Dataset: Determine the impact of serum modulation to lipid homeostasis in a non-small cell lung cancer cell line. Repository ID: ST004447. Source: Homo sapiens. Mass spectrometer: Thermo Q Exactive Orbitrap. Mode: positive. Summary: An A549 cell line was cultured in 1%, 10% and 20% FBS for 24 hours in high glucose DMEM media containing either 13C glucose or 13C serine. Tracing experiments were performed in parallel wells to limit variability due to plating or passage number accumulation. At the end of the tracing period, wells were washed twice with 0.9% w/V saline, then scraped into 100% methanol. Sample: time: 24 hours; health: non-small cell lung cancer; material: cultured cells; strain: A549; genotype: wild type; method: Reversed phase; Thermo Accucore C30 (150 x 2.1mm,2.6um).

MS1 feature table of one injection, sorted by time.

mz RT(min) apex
920.847 24.84 1.8e5
911.825 24.85 1.8e5
904.865 24.85 1.3e5
901.855 24.85 1.2e5
952.833 24.86 2.9e5
906.871 24.86 1.3e5
946.871 24.88 1.0e5
910.822 24.89 2.6e5
907.875 24.89 2.2e5
619.615 24.90 6.1e5
893.827 24.90 3.9e5
890.817 24.90 3.3e5
905.868 24.90 2.0e5
903.861 24.90 1.6e5
887.816 24.90 1.2e5
376.395 24.92 5.2e5
884.806 24.92 2.4e5
864.801 24.92 2.2e5
624.570 24.92 1.7e5
983.870 24.92 1.4e5
650.586 24.92 1.0e5
1316.199 24.92 2.0e5
981.864 24.92 1.1e5
735.547 24.93 4.7e5
742.648 24.93 2.6e5
879.851 24.93 1.9e5
877.844 24.93 1.6e5
883.865 24.93 1.3e5
875.837 24.95 1.1e5
954.847 24.96 2.5e5
867.812 24.96 2.3e5
959.863 24.96 1.5e5
865.804 24.96 1.3e5
834.790 24.97 1.9e5
384.193 24.97 9.9e4
808.776 25.03 1.5e5
838.785 25.04 3.8e5
837.801 25.05 1.1e5
911.826 25.06 9.8e4
930.849 25.18 9.4e5
949.911 25.18 3.3e5
941.885 25.18 1.7e5
957.938 25.18 1.3e5
945.899 25.19 3.5e5
1006.879 25.19 1.3e5
943.892 25.20 2.6e5
953.925 25.20 1.6e5
963.958 25.20 1.0e5
961.951 25.21 1.4e5
938.812 25.21 1.2e5
664.602 25.22 3.9e5
952.921 25.22 1.3e5
935.935 25.25 7.7e5
926.844 25.25 2.1e5
945.968 25.25 1.8e5
931.922 25.26 7.9e5
929.916 25.26 7.0e5
913.863 25.26 6.6e5
912.797 25.26 3.8e5
941.956 25.26 2.6e5
915.869 25.27 9.5e5
927.909 25.27 6.4e5
922.831 25.27 1.7e5
947.974 25.27 1.5e5
920.824 25.27 1.2e5
909.789 25.28 3.2e5
924.838 25.28 2.3e5
939.949 25.29 3.8e5
956.864 25.30 1.5e5
961.879 25.30 1.3e5
960.876 25.30 9.9e4
938.877 25.31 1.3e5
918.816 25.31 1.0e5
711.546 25.32 1.4e5
695.572 25.33 4.5e5
896.816 25.33 2.6e5
894.809 25.33 1.4e5
892.804 25.33 1.1e5
887.847 25.34 7.8e5
913.933 25.34 6.8e5
917.946 25.34 4.5e5
921.960 25.34 4.2e5
898.822 25.34 2.9e5
886.782 25.34 2.5e5
883.772 25.34 2.3e5
925.973 25.34 2.0e5
895.814 25.34 1.3e5
608.560 25.34 9.7e4
902.835 25.36 2.2e5
939.847 25.37 1.3e5
889.793 25.37 1.0e5
936.837 25.39 1.2e5
867.852 25.40 5.8e5
891.931 25.40 3.7e5
861.832 25.40 1.8e5
881.898 25.41 7.4e5
877.885 25.41 6.8e5
885.912 25.41 5.0e5
871.865 25.41 5.0e5
865.845 25.41 4.8e5
